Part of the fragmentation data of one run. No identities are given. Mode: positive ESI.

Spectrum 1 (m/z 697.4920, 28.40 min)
m/z;I
133.083;53
285.267;100
299.253;46
327.196;36
327.758;60
329.303;44
353.225;74
397.245;38
441.320;38
590.854;49

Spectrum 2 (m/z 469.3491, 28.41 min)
m/z;I
137.015;39
283.166;100
285.176;33
379.216;37
406.974;38
435.294;34
436.232;37
449.385;31
466.507;34
467.291;64

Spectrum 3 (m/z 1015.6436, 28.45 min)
m/z;I
628.448;1
699.470;2
700.473;1
771.465;4
772.459;3
789.469;1
902.549;5
903.554;3
904.556;1
1015.640;100

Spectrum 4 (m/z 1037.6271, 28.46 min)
m/z;I
557.302;9
654.315;2
673.458;19
674.478;3
695.428;4
993.647;2
994.633;2
1019.620;4
1020.602;4
1037.621;100

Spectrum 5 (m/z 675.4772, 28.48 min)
m/z;I
133.082;70
285.289;72
329.301;100
397.236;58
399.238;68
525.367;61
537.487;60
543.393;54
659.472;59
675.485;71

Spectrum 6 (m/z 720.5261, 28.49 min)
m/z;I
291.224;9
335.250;4
443.252;4
511.347;6
569.406;25
570.409;8
703.497;19
704.500;10
705.486;5
720.526;100

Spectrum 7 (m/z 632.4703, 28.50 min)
m/z;I
355.209;19
380.295;10
394.307;21
395.320;17
396.327;13
397.325;9
481.352;20
615.460;9
616.441;16
632.465;100

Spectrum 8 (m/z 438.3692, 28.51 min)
m/z;I
133.087;33
271.256;7
315.276;6
324.085;10
357.131;9
389.994;5
420.983;5
421.348;100
422.358;19
436.342;8

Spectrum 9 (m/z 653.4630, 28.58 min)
m/z;I
133.083;45
282.186;41
285.275;100
309.193;77
329.306;76
367.240;47
371.785;31
397.249;36
537.498;37
573.323;36

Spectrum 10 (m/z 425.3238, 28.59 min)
m/z;I
107.063;2
119.057;1
149.023;4
291.228;3
354.341;1
356.280;2
365.202;4
366.198;2
407.348;3
423.307;100

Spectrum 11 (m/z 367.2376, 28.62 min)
m/z;I
58.057;1
107.081;1
109.095;1
116.054;3
281.200;1
288.097;1
324.227;1
331.295;1
365.250;2
367.238;100

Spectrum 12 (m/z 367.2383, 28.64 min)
m/z;I
101.057;1
116.047;1
173.124;1
277.209;1
294.197;1
301.135;1
324.324;1
333.285;1
351.283;2
367.237;100

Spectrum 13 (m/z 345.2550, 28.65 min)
m/z;I
101.067;45
102.079;80
106.128;59
134.084;43
156.170;58
157.136;43
326.290;47
327.205;74
329.240;100
343.204;41

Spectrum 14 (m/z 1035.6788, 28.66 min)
m/z;I
328.188;9
342.204;7
351.227;26
369.245;11
441.268;14
464.311;19
465.306;8
673.460;7
685.448;10
1035.667;100

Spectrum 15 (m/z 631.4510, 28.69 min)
m/z;I
285.275;74
291.225;42
327.755;33
337.190;33
353.211;35
355.209;59
395.354;39
413.376;48
481.351;45
615.442;100

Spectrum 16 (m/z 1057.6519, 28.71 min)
m/z;I
548.786;2
596.307;2
813.480;2
961.428;2
1016.637;2
1037.598;2
1038.622;2
1039.658;3
1040.626;2
1057.654;100

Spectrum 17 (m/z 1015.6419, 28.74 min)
m/z;I
628.438;1
699.475;2
700.479;1
771.458;5
772.467;2
789.475;1
902.561;4
903.553;2
943.665;1
1015.639;100

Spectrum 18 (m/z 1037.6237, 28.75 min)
m/z;I
328.200;3
464.310;3
557.299;10
673.460;13
674.467;7
695.423;3
993.644;12
994.646;8
1019.618;6
1037.624;100

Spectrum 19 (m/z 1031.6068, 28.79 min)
m/z;I
328.182;3
342.196;3
351.223;8
369.251;2
395.266;2
441.259;3
787.438;3
959.638;2
1015.639;4
1031.613;100

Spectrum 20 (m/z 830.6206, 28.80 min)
m/z;I
106.055;22
299.059;27
337.190;23
404.271;23
431.162;26
458.331;25
488.406;23
545.366;22
774.977;25
830.622;100

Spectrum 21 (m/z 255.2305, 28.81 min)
m/z;I
133.078;100

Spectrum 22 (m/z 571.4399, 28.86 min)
m/z;I
117.085;15
283.268;15
291.225;14
309.196;14
355.209;16
371.225;83
372.222;14
553.430;100
554.445;34
557.393;27

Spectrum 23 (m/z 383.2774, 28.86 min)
m/z;I
105.044;11
251.077;10
272.057;12
301.028;9
331.268;8
355.218;9
364.300;7
365.327;14
381.293;9
383.273;100

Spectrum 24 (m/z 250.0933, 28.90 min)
m/z;I
91.047;34
101.036;43
104.044;54
105.034;74
113.009;52
130.037;100
176.064;30
176.115;29
176.229;29
179.062;30

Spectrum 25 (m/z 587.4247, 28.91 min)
m/z;I
133.085;46
287.235;47
291.230;69
293.171;40
305.246;44
311.184;100
331.261;49
355.212;46
437.320;62
571.412;82

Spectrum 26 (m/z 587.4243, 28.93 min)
m/z;I
285.275;70
291.229;100
292.235;60
311.182;97
329.301;61
337.197;45
349.273;71
355.206;62
495.368;45
571.420;100

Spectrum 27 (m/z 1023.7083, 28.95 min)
m/z;I
328.181;17
339.262;100
340.264;31
441.273;20
452.343;44
453.352;15
664.497;21
685.447;58
686.448;32
1023.702;66

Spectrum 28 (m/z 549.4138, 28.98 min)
m/z;I
117.087;93
291.218;100
298.349;55
325.210;51
349.254;85
357.153;45
407.298;73
408.283;43
541.390;55
547.483;71

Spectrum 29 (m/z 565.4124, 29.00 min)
m/z;I
134.088;44
285.280;58
298.338;100
329.308;71
357.150;77
429.236;46
485.304;58
562.450;50
562.569;56
563.394;46

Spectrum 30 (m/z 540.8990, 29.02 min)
m/z;I
107.079;17
270.040;28
292.051;60
310.058;18
311.197;11
327.199;23
397.273;13
404.336;13
426.100;16
538.583;100

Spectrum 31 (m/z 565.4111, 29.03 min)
m/z;I
117.091;55
133.083;92
265.166;51
285.270;100
298.342;88
309.197;65
329.319;55
330.300;87
357.134;48
547.326;90

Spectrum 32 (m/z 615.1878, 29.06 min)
m/z;I
299.060;11
301.059;15
355.069;35
356.069;44
357.067;100
358.067;48
359.063;17
420.992;9
612.181;19
613.180;20

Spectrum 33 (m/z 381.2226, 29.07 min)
m/z;I
104.053;24
105.032;63
155.035;21
250.083;50
277.161;16
295.226;17
321.203;36
363.319;30
379.270;35
381.228;100

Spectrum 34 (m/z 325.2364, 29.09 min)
m/z;I
99.010;1
105.069;12
109.044;4
123.114;8
282.132;9
300.766;4
307.133;8
308.343;9
325.235;100

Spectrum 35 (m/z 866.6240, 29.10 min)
m/z;I
57.934;90
86.054;96
297.243;83
334.241;90
351.275;96
395.214;90
602.327;98
604.371;100
628.903;92
854.529;94

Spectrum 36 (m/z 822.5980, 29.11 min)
m/z;I
282.195;14
321.142;15
341.295;13
423.312;100
424.307;50
564.451;16
565.487;14
672.456;13
711.876;15
789.656;12

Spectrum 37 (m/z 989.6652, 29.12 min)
m/z;I
323.231;91
328.184;100
341.242;85
395.261;29
440.300;24
441.267;41
454.311;28
667.433;26
671.420;27
685.451;27

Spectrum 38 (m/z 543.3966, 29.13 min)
m/z;I
119.083;51
133.084;95
285.273;59
292.052;87
305.240;100
309.187;86
311.185;77
329.307;52
527.385;57
528.389;45

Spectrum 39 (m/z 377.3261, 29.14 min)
m/z;I
105.028;17
121.100;19
177.057;16
232.064;15
250.079;24
251.054;15
281.243;15
299.223;100
300.241;15
357.290;16

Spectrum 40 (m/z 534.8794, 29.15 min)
m/z;I
101.055;45
143.011;64
261.113;38
295.243;36
312.333;34
357.138;100
501.472;45
514.530;42
532.444;54
533.302;58

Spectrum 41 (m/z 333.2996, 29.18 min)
m/z;I
84.089;54
93.878;19
94.059;44
121.096;76
287.077;44
288.086;59
290.128;52
293.084;63
294.001;30
331.195;100

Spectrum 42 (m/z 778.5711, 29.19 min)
m/z;I
291.216;17
339.097;14
357.142;14
423.319;17
484.360;21
591.554;16
606.547;15
618.947;20
663.499;14
778.569;100

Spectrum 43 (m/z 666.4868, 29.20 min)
m/z;I
105.072;68
117.089;79
270.025;100
299.195;64
357.140;88
423.318;90
442.348;70
457.075;71
476.306;74
664.474;76

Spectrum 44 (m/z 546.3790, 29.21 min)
m/z;I
117.091;31
291.229;28
301.245;14
305.243;100
311.185;42
312.186;14
335.254;18
527.392;50
528.385;17
544.569;15

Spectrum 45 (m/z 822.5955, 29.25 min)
m/z;I
119.055;15
270.033;18
357.161;19
423.309;85
424.315;17
582.861;15
614.433;29
773.263;15
806.584;21
822.584;100

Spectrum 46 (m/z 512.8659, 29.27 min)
m/z;I
145.054;27
285.835;39
327.201;50
357.161;40
373.121;39
418.339;31
494.502;66
495.484;39
496.396;43
510.539;100

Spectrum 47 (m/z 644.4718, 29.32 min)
m/z;I
105.069;69
117.089;55
270.024;59
303.207;45
369.367;52
426.282;46
459.290;53
625.473;53
642.449;64
644.475;100

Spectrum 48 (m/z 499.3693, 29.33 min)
m/z;I
91.050;42
105.070;33
121.065;36
261.234;33
285.282;31
291.222;74
357.148;100
458.067;27
483.364;66
497.214;26

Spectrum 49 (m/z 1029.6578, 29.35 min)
m/z;I
357.162;3
391.279;3
407.300;3
557.342;2
597.974;2
713.487;2
785.489;2
834.187;2
1026.997;2
1029.646;100

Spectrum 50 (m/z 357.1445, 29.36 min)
m/z;I
95.080;7
105.066;7
107.080;6
283.167;9
310.178;5
321.259;7
322.276;7
342.350;6
355.270;33
357.143;100

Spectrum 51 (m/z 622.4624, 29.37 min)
m/z;I
95.083;56
105.066;100
285.280;64
291.218;54
349.251;70
487.331;47
523.366;53
598.447;60
609.453;51
619.392;50

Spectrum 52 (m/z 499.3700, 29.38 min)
m/z;I
105.066;30
133.087;100
291.223;37
305.241;33
327.201;29
329.293;22
349.284;28
357.148;45
483.381;25
497.323;28

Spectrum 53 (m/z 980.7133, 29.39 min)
m/z;I
133.085;10
357.177;12
423.307;13
425.753;8
529.255;10
581.619;8
698.358;9
737.493;8
964.639;18
980.714;100

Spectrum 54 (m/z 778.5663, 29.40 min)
m/z;I
335.246;6
423.297;7
569.400;19
570.408;12
605.564;6
606.559;14
627.427;6
761.559;10
763.543;6
778.563;100

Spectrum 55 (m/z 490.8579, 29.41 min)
m/z;I
101.069;15
276.093;14
327.245;13
357.144;100
358.144;25
398.168;25
419.158;13
438.267;13
488.383;33
489.313;30

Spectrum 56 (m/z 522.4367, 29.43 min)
m/z;I
130.154;22
145.123;75
270.078;59
288.091;100
289.085;25
289.237;15
330.131;14
386.129;14
404.130;18
520.177;64

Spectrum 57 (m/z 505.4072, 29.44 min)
m/z;I
121.027;70
133.084;58
141.139;48
316.115;56
334.105;42
367.144;84
373.124;71
465.353;78
488.312;50
503.304;100

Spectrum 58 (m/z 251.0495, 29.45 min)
m/z;I
108.040;53
115.050;65
118.064;92
151.052;50
153.060;100
200.085;72

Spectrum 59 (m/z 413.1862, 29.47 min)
m/z;I
100.108;24
107.048;11
270.032;11
273.025;100
274.024;18
284.163;13
291.190;26
307.215;11
325.195;13
333.317;11

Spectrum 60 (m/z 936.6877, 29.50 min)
m/z;I
112.135;81
133.081;100
285.267;93
354.237;49
429.269;52
920.663;72
921.668;91
922.615;73
924.700;49
933.837;49

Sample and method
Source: Bacillus
Mass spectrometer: micrOTOF-Q II
Study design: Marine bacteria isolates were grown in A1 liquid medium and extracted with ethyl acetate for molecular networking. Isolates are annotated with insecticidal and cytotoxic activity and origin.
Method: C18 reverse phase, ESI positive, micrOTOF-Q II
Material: bacterial culture extract
Medium: A1 liquid medium
Setting: marine, Antarctica
Extract: ethyl acetate
Insecticidal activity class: C
Project: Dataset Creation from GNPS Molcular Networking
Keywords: Marine, Bacteria
Repository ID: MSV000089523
